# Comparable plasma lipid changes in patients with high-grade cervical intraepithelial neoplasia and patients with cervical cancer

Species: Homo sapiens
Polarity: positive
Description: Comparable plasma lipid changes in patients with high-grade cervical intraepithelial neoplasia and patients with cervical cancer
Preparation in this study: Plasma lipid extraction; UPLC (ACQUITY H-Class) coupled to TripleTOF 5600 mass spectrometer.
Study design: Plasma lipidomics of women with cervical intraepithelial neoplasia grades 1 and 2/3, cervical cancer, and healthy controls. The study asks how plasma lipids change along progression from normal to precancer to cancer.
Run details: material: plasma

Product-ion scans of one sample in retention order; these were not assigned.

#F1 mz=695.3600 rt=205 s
695.361 (999), 695.350 (921), 635.512 (36), 635.462 (36), 635.213 (36), 633.960 (36), 633.117 (36), 59.061 (36)

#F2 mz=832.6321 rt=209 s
832.640 (739), 832.631 (999), 830.028 (54), 815.616 (54), 356.227 (27)

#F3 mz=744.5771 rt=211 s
744.578 (937), 744.566 (999), 684.943 (57)

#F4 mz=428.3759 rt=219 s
428.378 (999), 344.212 (44), 297.031 (44), 267.190 (44), 241.910 (44), 204.127 (44), 88.111 (138), 59.061 (44)

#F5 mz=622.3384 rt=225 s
622.346 (999), 622.336 (608), 562.322 (109), 162.944 (54), 149.027 (54)

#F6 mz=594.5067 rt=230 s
594.516 (500), 594.509 (574), 594.502 (574), 577.490 (629), 577.483 (999), 577.470 (574), 577.463 (629), 559.485 (500), 559.471 (370), 559.461 (370)

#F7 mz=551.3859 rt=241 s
551.380 (999), 533.342 (54), 507.068 (54), 492.915 (54), 491.332 (54), 488.983 (54), 58.073 (54)

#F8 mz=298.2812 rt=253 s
298.284 (999), 266.260 (277), 266.251 (168), 256.966 (168), 248.249 (223), 248.240 (223), 136.116 (109), 121.097 (109), 102.132 (109), 59.059 (109)

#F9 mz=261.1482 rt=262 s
261.146 (999), 201.032 (119), 200.970 (119), 200.059 (119), 177.086 (119), 171.125 (119), 164.934 (119), 163.053 (119), 59.066 (238), 59.060 (119)

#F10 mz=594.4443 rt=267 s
594.446 (999), 585.924 (112), 577.493 (112), 577.483 (220), 577.466 (72), 559.474 (112)

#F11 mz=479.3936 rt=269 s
479.397 (999), 479.391 (666), 89.117 (143), 88.116 (328), 88.112 (426), 88.108 (143)

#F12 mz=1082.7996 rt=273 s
1082.812 (716), 1082.793 (999), 1082.784 (609), 1065.761 (107), 1020.740 (53), 1008.162 (53), 994.877 (53), 990.657 (53), 888.356 (53), 888.154 (53)

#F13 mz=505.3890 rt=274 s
505.396 (565), 505.386 (999), 496.885 (349), 496.866 (302), 496.859 (132), 496.847 (85), 370.729 (85), 362.212 (85), 177.109 (85), 133.085 (85)

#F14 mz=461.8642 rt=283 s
461.863 (544), 453.358 (276), 445.126 (999), 445.114 (999), 445.102 (455), 429.095 (544), 429.078 (178), 418.037 (178), 341.014 (178)

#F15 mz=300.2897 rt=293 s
300.286 (112), 283.199 (72), 283.175 (999), 283.171 (518), 283.161 (257), 214.968 (72), 195.124 (72), 177.118 (72), 177.105 (72)

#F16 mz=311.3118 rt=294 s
311.315 (999), 311.310 (668), 294.284 (168), 261.226 (109), 57.072 (54)

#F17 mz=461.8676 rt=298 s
461.866 (535), 453.349 (268), 445.138 (464), 445.126 (999), 445.120 (803), 445.114 (732), 445.105 (666), 429.092 (333), 429.083 (268), 429.075 (268)

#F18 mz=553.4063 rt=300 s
553.409 (999), 553.399 (523), 465.971 (42), 447.890 (42), 447.822 (42), 413.301 (42), 405.372 (42), 184.068 (42), 115.057 (42), 59.062 (42)

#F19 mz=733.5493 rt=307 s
733.553 (938), 733.546 (999), 666.016 (61), 649.479 (61), 629.900 (61), 627.774 (61), 617.448 (61), 609.829 (61), 601.314 (61), 525.915 (61)

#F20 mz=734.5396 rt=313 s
734.549 (455), 734.541 (999), 253.164 (41)

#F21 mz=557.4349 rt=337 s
557.440 (471), 557.434 (999), 548.890 (60), 59.067 (30)

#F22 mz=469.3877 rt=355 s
469.393 (999), 469.383 (817), 460.852 (89), 59.068 (44), 59.062 (44)

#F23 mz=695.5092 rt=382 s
695.514 (502), 695.500 (999), 636.428 (50), 59.062 (25)

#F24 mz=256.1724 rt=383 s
256.170 (450), 239.156 (651), 239.147 (999), 239.138 (348), 239.132 (152), 151.092 (98), 133.085 (98), 127.080 (98), 89.062 (98), 84.079 (98)

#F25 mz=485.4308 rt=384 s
485.427 (999), 59.070 (98), 59.064 (299), 58.893 (49)

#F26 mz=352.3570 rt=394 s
352.355 (999), 197.137 (65), 197.089 (65), 158.014 (65), 145.137 (65), 127.091 (65), 85.928 (65), 74.109 (65), 74.098 (202), 74.096 (268)

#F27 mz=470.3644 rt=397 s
470.368 (999), 470.358 (577), 453.319 (103), 177.113 (103), 88.114 (51)

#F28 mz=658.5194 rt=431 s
658.519 (999), 641.478 (109), 497.404 (168), 497.372 (331), 497.366 (223), 497.357 (109), 59.062 (54)

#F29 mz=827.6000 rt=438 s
827.611 (477), 827.603 (477), 827.595 (999), 809.610 (157), 809.598 (157), 809.546 (101), 184.077 (51)

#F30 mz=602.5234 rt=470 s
602.531 (450), 602.520 (999), 543.198 (49), 542.800 (49), 541.356 (49), 540.955 (49), 540.817 (98), 135.112 (49)

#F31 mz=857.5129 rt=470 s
857.519 (502), 857.511 (999), 806.573 (56), 282.994 (28)

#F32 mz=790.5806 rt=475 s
790.587 (804), 790.572 (999), 773.546 (97), 757.589 (151), 757.515 (97), 732.548 (151), 732.541 (200), 732.522 (97), 731.535 (97)

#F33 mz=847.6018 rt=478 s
847.607 (801), 847.595 (999), 830.590 (386), 830.577 (518), 830.565 (578), 830.549 (258), 570.564 (327), 570.551 (691), 570.540 (688), 570.534 (616)

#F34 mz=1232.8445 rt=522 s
1232.855 (999), 1232.845 (887), 1232.836 (946), 1228.999 (106), 829.555 (106), 828.554 (106)

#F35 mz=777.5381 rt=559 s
778.030 (470), 778.022 (386), 777.589 (172), 777.577 (437), 777.569 (516), 777.561 (999), 777.545 (873), 777.538 (869), 777.530 (961), 777.478 (130)

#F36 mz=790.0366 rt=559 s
790.033 (857), 790.025 (857), 732.573 (464), 732.565 (400), 732.554 (806), 732.542 (999), 732.535 (535), 732.519 (335)

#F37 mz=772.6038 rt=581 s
772.612 (753), 772.604 (999), 772.596 (571), 755.572 (34), 728.917 (34), 714.399 (34), 714.229 (34), 711.562 (34), 706.603 (68), 89.061 (34)

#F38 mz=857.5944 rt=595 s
857.599 (999), 857.590 (796), 857.582 (880), 807.553 (123), 784.584 (163), 784.568 (123), 775.591 (80)

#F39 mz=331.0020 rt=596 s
331.004 (999), 330.999 (608), 254.998 (109), 252.996 (331), 176.993 (109), 176.989 (223), 176.983 (109), 174.995 (109), 98.979 (54), 59.068 (54)

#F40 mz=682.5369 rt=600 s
682.541 (999), 682.530 (687), 665.506 (66), 647.497 (103), 385.273 (66), 337.285 (103), 337.275 (202), 337.265 (103), 311.230 (66), 293.223 (66)

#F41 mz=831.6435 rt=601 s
831.649 (999), 831.641 (803), 773.609 (426), 773.601 (532), 773.594 (639), 773.586 (679), 773.578 (779), 773.562 (319)

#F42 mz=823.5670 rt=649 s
823.575 (636), 823.558 (999), 782.566 (89), 765.608 (59), 518.309 (89)

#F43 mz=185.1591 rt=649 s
167.106 (644), 126.089 (644), 126.026 (322), 125.024 (322), 93.057 (644), 84.079 (999), 84.051 (322), 81.039 (322)

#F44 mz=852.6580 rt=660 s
852.667 (739), 852.658 (796), 852.650 (999), 794.622 (594), 794.606 (492), 794.598 (343), 794.582 (396)

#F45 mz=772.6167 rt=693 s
772.618 (999), 772.606 (749), 729.259 (51), 729.156 (51), 729.060 (51), 728.717 (51), 714.541 (51), 698.882 (51), 696.222 (51), 155.174 (51)

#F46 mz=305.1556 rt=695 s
305.153 (999), 288.157 (86), 200.178 (55), 199.171 (55), 57.070 (28)

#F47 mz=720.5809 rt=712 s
720.589 (999), 720.574 (878), 632.872 (42), 632.015 (42), 565.697 (42), 553.694 (42), 510.908 (42), 184.073 (83), 178.128 (42), 88.114 (42)

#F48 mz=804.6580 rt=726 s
804.660 (985), 804.648 (999), 746.633 (349), 746.618 (636), 746.610 (636), 746.599 (992), 746.591 (985)

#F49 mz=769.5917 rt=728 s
769.597 (999), 738.878 (44), 717.285 (44), 711.319 (44), 710.592 (44), 710.498 (44), 709.327 (44), 707.890 (44), 647.661 (44), 132.138 (44)

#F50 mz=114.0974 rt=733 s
97.062 (500), 96.082 (500), 86.100 (500), 79.060 (999), 70.037 (500), 69.069 (500), 68.047 (500), 57.944 (500), 55.033 (500)

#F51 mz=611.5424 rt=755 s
611.546 (896), 611.539 (999), 576.529 (314), 576.518 (382), 576.512 (593), 576.501 (453), 576.488 (280), 338.279 (140), 314.283 (174), 313.269 (174)

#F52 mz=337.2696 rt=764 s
337.272 (356), 236.137 (140), 59.065 (859), 59.060 (999)

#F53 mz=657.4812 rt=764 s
657.487 (999), 657.476 (590), 627.449 (32), 613.919 (32), 599.449 (32), 595.888 (32), 575.224 (32), 183.212 (32)

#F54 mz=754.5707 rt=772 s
754.582 (642), 754.566 (999), 613.572 (75), 613.558 (124), 613.544 (100), 613.527 (75), 369.356 (49), 141.165 (24)

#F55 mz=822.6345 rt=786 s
822.647 (592), 822.634 (999), 822.622 (820), 811.597 (87), 810.583 (87), 764.619 (114), 184.065 (56)

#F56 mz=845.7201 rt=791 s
845.728 (212), 845.715 (296), 788.646 (296), 788.626 (516), 788.610 (833), 788.594 (999), 787.686 (216), 787.662 (254), 787.654 (383)

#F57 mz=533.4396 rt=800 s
533.438 (999), 516.437 (299), 516.427 (548), 516.421 (700), 516.408 (602), 516.395 (201), 330.213 (152), 329.210 (98)

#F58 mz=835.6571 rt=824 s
835.667 (999), 835.658 (839), 835.650 (657), 825.641 (166), 528.482 (53)

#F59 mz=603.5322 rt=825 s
603.537 (887), 603.527 (999), 541.974 (37), 541.813 (37), 515.961 (37), 515.928 (37), 515.203 (37), 485.315 (37), 59.070 (37), 58.891 (37)

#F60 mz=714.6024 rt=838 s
714.610 (999), 714.595 (936), 712.549 (57), 712.357 (57), 703.601 (57), 369.356 (346), 369.340 (233)

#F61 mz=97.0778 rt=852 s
97.080 (630), 97.076 (999), 82.057 (27), 80.047 (27), 80.015 (27), 78.993 (27), 56.064 (27), 56.051 (54), 55.064 (27)

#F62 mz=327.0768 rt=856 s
327.080 (999), 327.072 (694), 251.003 (203), 250.997 (245), 174.998 (164), 174.988 (245), 174.985 (102), 98.984 (164)

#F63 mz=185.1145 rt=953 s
185.117 (724), 185.111 (999), 166.965 (89), 143.086 (89), 142.968 (138), 142.943 (89), 126.087 (89), 84.090 (89), 84.084 (138), 84.080 (138)

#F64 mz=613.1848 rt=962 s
613.513 (401), 613.492 (450), 613.485 (450), 613.478 (646), 613.471 (401), 613.464 (353), 613.188 (548), 613.181 (999), 613.167 (450), 613.160 (401)

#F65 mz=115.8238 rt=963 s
74.100 (999), 72.085 (44)

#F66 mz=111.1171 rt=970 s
111.119 (999), 83.063 (999), 70.066 (645), 69.073 (645), 69.038 (322), 68.057 (322), 56.059 (322), 56.053 (322), 55.059 (322), 54.895 (322)

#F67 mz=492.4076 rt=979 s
492.409 (859), 409.224 (140), 102.135 (356), 102.132 (859), 102.129 (999), 102.122 (217)

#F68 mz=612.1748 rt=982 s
612.179 (999), 612.169 (590), 551.913 (88), 355.070 (88)

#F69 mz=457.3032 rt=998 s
457.301 (999), 440.250 (150), 59.065 (150)

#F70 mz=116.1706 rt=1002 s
74.099 (999), 72.083 (53)

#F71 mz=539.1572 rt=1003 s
539.409 (521), 539.399 (743), 539.392 (521), 539.369 (350), 539.353 (350), 539.340 (393), 539.179 (563), 539.172 (785), 539.162 (999), 539.153 (478)

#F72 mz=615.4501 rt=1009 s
615.450 (999), 615.443 (679), 606.955 (186)

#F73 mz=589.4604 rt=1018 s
589.468 (999), 589.461 (945), 59.064 (109)

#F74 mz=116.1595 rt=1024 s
74.098 (999), 72.084 (52)

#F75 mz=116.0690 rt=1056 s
74.098 (999), 72.086 (41), 72.081 (53)

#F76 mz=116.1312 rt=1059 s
74.098 (999), 72.082 (47)

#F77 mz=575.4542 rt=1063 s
575.451 (999), 493.244 (326), 59.064 (326)

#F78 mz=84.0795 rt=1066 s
84.090 (189), 84.084 (806), 84.081 (999), 84.079 (714), 84.057 (46), 84.045 (46)

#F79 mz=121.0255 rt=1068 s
121.029 (999), 121.025 (493), 103.108 (186), 103.072 (186), 89.059 (133), 79.076 (186), 61.080 (133), 61.066 (813), 59.051 (226)

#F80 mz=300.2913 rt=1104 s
300.296 (155), 300.288 (184), 283.178 (999), 283.173 (850), 283.166 (606), 177.109 (89), 133.082 (89), 89.062 (89)

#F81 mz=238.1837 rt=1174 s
238.180 (999), 196.918 (555), 196.142 (555), 196.106 (277), 182.106 (277), 117.095 (277), 88.114 (277), 84.084 (416), 84.081 (721), 84.079 (277)
